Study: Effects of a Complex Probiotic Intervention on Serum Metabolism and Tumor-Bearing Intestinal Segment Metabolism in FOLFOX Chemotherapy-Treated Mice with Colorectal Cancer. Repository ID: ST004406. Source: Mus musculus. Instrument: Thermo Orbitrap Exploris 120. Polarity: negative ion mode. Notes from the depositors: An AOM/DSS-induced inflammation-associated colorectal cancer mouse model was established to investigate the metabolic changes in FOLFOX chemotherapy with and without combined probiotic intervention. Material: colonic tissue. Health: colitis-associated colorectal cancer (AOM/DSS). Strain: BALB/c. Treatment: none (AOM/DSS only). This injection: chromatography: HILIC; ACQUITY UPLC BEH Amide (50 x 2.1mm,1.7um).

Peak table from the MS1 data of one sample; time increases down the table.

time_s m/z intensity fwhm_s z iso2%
38 948.577 1.9e5 8 - -
38 807.585 1.7e5 7 - -
38 169.086 1.7e5 7 - -
38 250.144 1.3e5 31 - -
38 485.325 1.1e5 4 - -
38 313.077 1.0e5 6 - -
38 822.565 6.4e5 8 1 -
38 467.276 5.6e5 3 - -
38 804.570 4.7e5 5 1 -
38 255.079 4.6e5 9 - -
38 802.557 4.5e5 5 1 -
38 401.239 4.1e5 3 - -
38 103.003 2.9e5 9 - -
38 367.211 2.0e5 12 - -
38 223.027 1.6e5 11 - -
38 453.261 1.2e5 10 - -
38 417.231 1.2e5 3 - -
39 744.551 9.0e5 6 1 -
39 109.040 2.6e5 13 - -
39 307.094 2.6e5 3 - -
39 293.095 2.5e5 3 - -
39 72.009 2.2e5 38 - -
39 672.496 1.8e5 4 - -
39 87.840 1.7e5 4 - -
39 452.264 1.3e5 3 - -
39 303.254 8.2e4 4 - -
40 333.206 1.2e6 6 1 -
40 315.195 7.1e5 5 1 -
40 702.539 4.3e5 6 1 -
40 392.227 2.8e5 8 - -
40 387.193 2.7e5 4 - -
40 946.563 2.5e5 7 - -
40 776.578 2.2e5 3 - -
40 165.041 2.1e5 5 - -
40 179.034 1.7e5 7 - -
40 88.064 1.5e5 4 - -
40 285.270 9.9e4 19 - -
40 716.520 1.2e6 6 1 12
40 383.242 9.6e5 4 1 -
40 795.544 7.6e5 7 1 -
40 793.534 7.5e5 7 1 -
40 159.102 7.3e5 3 - -
40 101.060 5.7e5 3 - -
40 114.019 5.1e5 13 - -
40 898.577 3.3e5 6 1 -
40 542.258 3.2e5 11 1 -
40 475.199 2.8e5 5 - -
40 446.238 2.7e5 3 - -
40 179.055 1.6e5 36 - -
40 930.570 1.4e5 9 - -
40 95.025 1.4e5 36 - -
40 801.501 1.3e5 5 - -
40 916.563 1.3e5 7 - -
40 146.024 1.3e5 25 - -
40 901.547 1.3e5 12 - -
40 922.572 1.2e5 7 - -
40 525.231 1.1e5 3 - -
40 825.500 1.1e5 5 - -
40 213.011 9.6e4 7 - -
41 290.062 8.1e5 3 - -
41 157.086 6.3e5 5 - -
41 415.178 4.2e5 5 - -
41 712.489 2.9e5 5 1 -
41 900.594 1.5e5 7 - -
41 263.043 1.5e5 3 - -
41 85.004 1.4e5 28 - -
41 124.040 1.3e5 21 - -
41 119.035 1.3e5 7 - -
41 239.076 1.2e5 36 - -
41 206.012 9.7e4 4 - -
41 674.511 9.5e4 3 - -
42 287.087 6.9e5 3 - -
42 805.531 1.4e5 7 - -
42 780.517 1.1e5 5 - -
42 187.133 5.3e5 4 - -
42 85.029 4.3e5 26 - -
42 494.289 3.1e5 10 - -
42 411.273 2.3e5 5 - -
42 215.128 2.0e5 3 - -
42 148.040 2.0e5 25 - -
42 782.532 1.8e5 7 - -
42 152.986 1.7e5 3 - -
42 133.050 1.5e5 3 - -
42 182.988 1.4e5 28 - -
42 804.516 1.1e5 9 - -
42 460.253 1.1e5 9 - -
42 905.547 1.1e5 3 - -
42 906.537 1.0e5 8 - -
42 359.294 9.3e4 5 - -
42 121.991 8.6e4 23 - -
43 151.061 1.0e6 3 - -
43 449.289 6.1e5 3 1 -
43 172.957 5.0e5 22 - -
43 485.256 4.9e5 3 - -
43 118.014 3.8e5 17 - -
43 154.947 3.7e5 23 - -
43 487.341 2.5e5 3 - -
43 397.258 2.2e5 16 - -
43 122.981 2.0e5 20 - -
43 688.490 1.8e5 5 - -
